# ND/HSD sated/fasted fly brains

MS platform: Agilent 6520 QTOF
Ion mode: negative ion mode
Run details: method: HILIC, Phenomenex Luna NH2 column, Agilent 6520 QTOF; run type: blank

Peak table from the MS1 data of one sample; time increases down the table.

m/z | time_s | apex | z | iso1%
339.332 | 137 | 6.9e2 | - | -
386.820 | 141 | 5.2e2 | - | -
212.909 | 142 | 7.3e2 | - | -
388.813 | 142 | 7.0e2 | - | -
177.038 | 143 | 7.4e2 | - | -
158.125 | 143 | 5.2e2 | - | -
333.148 | 144 | 7.3e2 | - | -
605.999 | 145 | 1.2e3 | - | -
794.010 | 145 | 1.1e3 | - | -
129.091 | 145 | 8.3e2 | - | -
908.053 | 145 | 5.9e2 | - | -
185.153 | 145 | 5.2e2 | - | -
193.052 | 146 | 7.6e2 | - | -
382.296 | 146 | 5.8e2 | - | -
581.959 | 146 | 5.8e2 | - | -
254.908 | 147 | 1.0e3 | - | -
585.336 | 147 | 8.6e2 | - | -
390.817 | 147 | 8.4e2 | - | -
112.985 | 147 | 7.8e2 | - | -
374.297 | 147 | 6.7e2 | - | -
406.292 | 147 | 5.1e2 | - | -
233.921 | 148 | 1.2e3 | - | -
187.973 | 148 | 9.8e2 | - | -
371.865 | 148 | 6.1e2 | - | -
316.879 | 148 | 5.3e2 | - | -
261.062 | 149 | 1.2e3 | - | -
374.849 | 149 | 1.0e3 | - | -
827.989 | 149 | 1.0e3 | - | -
233.925 | 149 | 9.8e2 | - | -
436.285 | 149 | 7.2e2 | - | -
249.159 | 149 | 5.6e2 | - | -
226.180 | 149 | 5.6e2 | - | -
422.295 | 149 | 5.4e2 | - | -
1008.034 | 150 | 8.3e2 | - | -
384.312 | 150 | 5.4e2 | - | -
709.943 | 150 | 5.3e2 | - | -
161.028 | 151 | 8.8e2 | - | -
512.784 | 151 | 8.2e2 | - | -
358.878 | 152 | 1.2e3 | - | -
233.042 | 152 | 9.3e2 | - | -
